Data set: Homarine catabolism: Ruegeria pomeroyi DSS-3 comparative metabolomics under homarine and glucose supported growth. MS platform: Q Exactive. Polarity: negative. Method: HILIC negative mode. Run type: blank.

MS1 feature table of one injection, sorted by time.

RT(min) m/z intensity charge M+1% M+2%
20.45 205.0940 4.8e4 - - -
20.45 257.9247 4.4e4 - - -
20.45 142.0400 4.3e4 - - -
20.45 162.0299 4.2e4 - - -
20.45 143.0351 4.1e4 - - -
20.45 117.0446 4.1e4 - - -
20.45 219.0883 3.9e4 - - -
20.45 196.0621 3.8e4 - - -
20.45 99.0551 3.2e4 - - -
20.47 156.0557 5.1e4 - - -
20.47 213.0892 3.1e4 - - -
20.50 153.0296 3.7e4 - - -
20.50 230.1044 3.2e4 - - -
20.52 61.0087 4.9e4 - - -
20.52 199.1698 4.8e4 - - -
20.52 159.0303 4.4e4 - - -
20.52 283.6296 3.5e4 - - -
20.53 115.0137 5.1e4 - - -
20.53 104.0241 4.6e4 - - -
20.53 168.0769 3.6e4 - - -
20.55 103.0387 3.8e4 - - -
20.55 117.0909 3.4e4 - - -
20.55 157.0863 3.3e4 - - -
20.56 115.0024 3.6e4 - - -
20.58 61.0167 1.7e5 - - -
20.58 225.0890 3.7e4 - - -
20.58 122.0712 3.4e4 - - -
20.59 61.0174 9.7e4 - - -
20.63 214.0812 9.7e4 - - -
20.63 61.0263 3.9e4 - - -
20.63 99.0551 3.2e4 - - -
20.64 138.0923 8.7e4 - - -
20.64 61.0045 3.5e4 - - -
20.64 116.9583 3.2e4 - - -
20.66 127.0501 7.5e4 - - -
20.66 61.0087 5.6e4 - - -
20.74 183.0668 3.6e4 - - -
20.74 168.0770 3.5e4 - - -
20.75 94.9917 1.7e5 - - -
20.75 184.0621 8.9e4 - - -
20.75 210.0780 6.6e4 - - -
20.75 204.0886 6.1e4 - - -
20.75 147.0302 5.2e4 - - -
20.75 158.0715 3.9e4 - - -
20.75 95.0602 3.9e4 - - -
20.75 156.9075 3.8e4 - - -
20.75 229.0838 3.5e4 - - -
20.75 103.0388 3.4e4 - - -
20.75 211.0732 3.2e4 - - -
20.75 276.9316 3.2e4 - - -
20.79 228.9316 4.5e4 - - -
20.79 262.9072 4.0e4 - - -
20.79 137.0539 3.8e4 - - -
20.80 149.0539 4.6e4 - - -
20.80 156.0558 4.4e4 - - -
20.80 115.0025 3.3e4 - - -
20.82 120.9711 3.8e4 - - -
20.84 61.0034 5.5e4 - - -
20.84 142.0400 3.7e4 - - -
20.84 112.0028 3.5e4 - - -
20.84 207.0882 3.5e4 - - -
20.87 197.9572 3.4e4 - - -
20.87 228.0694 3.4e4 - - -
20.88 218.0679 4.4e4 - - -
20.88 78.9578 3.8e4 - - -
20.90 61.0359 1.0e5 - - -
20.90 214.0803 1.0e5 - - -
20.90 203.0933 5.7e4 - - -
20.91 76.9688 2.9e5 - - -
20.91 172.9695 4.2e4 - - -
20.91 95.0602 3.9e4 - - -
20.93 172.0506 3.2e4 - - -
20.95 118.9409 4.8e4 - - -
20.95 199.0619 3.9e4 - - -
20.95 123.9777 3.2e4 - - -
20.98 108.0443 3.4e4 - - -
20.99 61.0165 1.5e5 - - -
21.01 114.0184 1.3e5 - - -
21.03 110.0348 3.4e5 - - -
21.03 98.0235 2.9e5 - - -
21.03 178.0614 1.1e5 - - -
21.03 135.0665 6.7e4 - - -
21.03 183.0669 5.6e4 - - -
21.03 176.0820 5.6e4 - - -
21.03 141.0659 5.3e4 - - -
21.03 207.0882 5.2e4 - - -
21.03 168.0405 5.2e4 - - -
21.03 73.0156 5.1e4 - - -
21.03 125.0709 4.8e4 - - -
21.03 159.0303 4.4e4 - - -
21.03 158.0350 4.4e4 - - -
21.03 320.8957 4.3e4 - - -
21.03 176.0568 4.1e4 - - -
21.03 97.0031 4.0e4 - - -
21.03 229.0839 3.7e4 - - -
21.03 127.0138 3.3e4 - - -
21.03 199.0732 3.2e4 - - -
21.03 165.0406 3.1e4 - - -
21.06 115.0137 5.4e4 - - -
21.06 139.0138 4.1e4 - - -
21.06 182.0563 3.4e4 - - -
21.07 156.0405 4.5e4 - - -
21.07 115.0501 4.3e4 - - -
21.07 169.0510 3.2e4 - - -
21.09 235.1211 4.1e4 - - -
21.12 61.0087 5.3e4 - - -
21.12 112.0029 3.2e4 - - -
21.12 143.0451 3.1e4 - - -
21.14 61.0168 1.3e5 - - -
21.15 185.0823 6.4e4 - - -
21.15 174.0776 5.5e4 - - -
21.15 188.9387 4.5e4 - - -
21.15 262.9073 3.8e4 - - -
21.15 241.0840 3.4e4 - - -
21.17 336.8986 4.0e4 - - -
21.17 284.2676 3.9e4 - - -
21.19 78.9577 4.0e4 - - -
21.20 176.0821 3.8e4 - - -
21.22 158.0463 5.4e4 - - -
21.22 94.0398 4.6e4 - - -
21.22 99.0551 3.5e4 - - -
21.25 248.9731 4.7e4 - - -
21.25 280.9046 4.1e4 - - -
21.26 85.0394 5.7e4 - - -
21.26 276.9318 3.6e4 - - -
21.28 191.0932 6.0e4 - - -
21.28 149.0346 4.2e4 - - -
21.28 117.0446 3.8e4 - - -
21.28 85.0030 3.2e4 - - -
21.30 107.0370 5.7e4 - - -
21.30 147.0302 4.8e4 - - -
21.30 123.0301 4.3e4 - - -
21.30 176.0568 3.7e4 - - -
21.30 168.0771 3.7e4 - - -
21.30 219.0884 3.6e4 - - -
21.30 156.0558 3.6e4 - - -
21.30 328.9251 3.1e4 - - -
21.33 183.0668 3.9e4 - - -
21.33 156.0405 3.3e4 - - -
21.34 61.0165 1.3e5 - - -
21.36 82.0398 2.9e5 - - -
21.36 108.0191 2.9e5 - - -
21.36 76.9868 1.5e5 - - -
21.36 94.0034 1.1e5 - - -
21.36 104.0241 8.7e4 - - -
21.36 146.0543 6.1e4 - - -
21.36 203.0568 6.0e4 - - -
21.36 210.0780 5.6e4 - - -
21.36 61.0041 5.3e4 - - -
21.36 176.0820 5.1e4 - - -
21.36 172.0507 4.5e4 - - -
21.36 243.0999 3.8e4 - - -
21.38 71.0125 3.7e4 - - -
21.39 158.9077 6.1e4 - - -
21.41 157.9083 4.7e4 - - -
21.42 75.9933 5.2e4 - - -
21.42 232.9242 4.3e4 - - -
21.42 165.0185 3.3e4 - - -
21.44 116.9584 4.2e4 - - -
21.44 78.9577 3.6e4 - - -
21.44 250.9474 3.3e4 - - -
21.47 203.0568 5.3e4 - - -
21.47 61.0260 5.3e4 - - -
21.47 147.0305 4.1e4 - - -
21.47 217.0726 3.4e4 - - -
21.47 117.0909 3.2e4 - - -
21.50 107.0369 4.6e4 - - -
21.50 147.0189 4.3e4 - - -
21.50 194.9052 3.4e4 - - -
21.50 232.0836 3.3e4 - - -
21.50 102.0184 3.3e4 - - -
21.50 164.0650 3.2e4 - - -
21.52 156.9074 1.5e5 - - -
21.52 115.0024 3.2e4 - - -
21.54 61.0163 1.2e5 - - -
21.55 119.0239 1.3e5 - - -
21.55 183.0668 5.6e4 - - -
21.55 159.0302 5.6e4 - - -
21.55 196.0622 5.3e4 - - -
21.55 96.9836 4.0e4 - - -
21.57 97.0031 4.6e4 - - -
21.57 103.0388 4.5e4 - - -
21.57 61.0262 4.4e4 - - -
21.57 190.0615 4.1e4 - - -
21.58 160.9091 6.7e4 - - -
21.58 61.0086 5.6e4 - - -
21.58 180.0771 5.4e4 - - -
21.58 177.0410 4.3e4 - - -
21.58 147.0553 3.5e4 - - -
21.60 214.0801 1.0e5 - - -
21.60 320.8956 4.2e4 - - -
21.60 218.0679 3.3e4 - - -
21.62 226.8153 4.9e4 - - -
21.62 199.1698 4.8e4 - - -
21.62 194.9392 4.3e4 - - -
21.62 115.0056 3.5e4 - - -
21.62 196.9352 3.2e4 - - -
21.62 128.0090 3.2e4 - - -
21.66 61.0073 6.5e4 - - -
21.66 99.0552 4.5e4 - - -
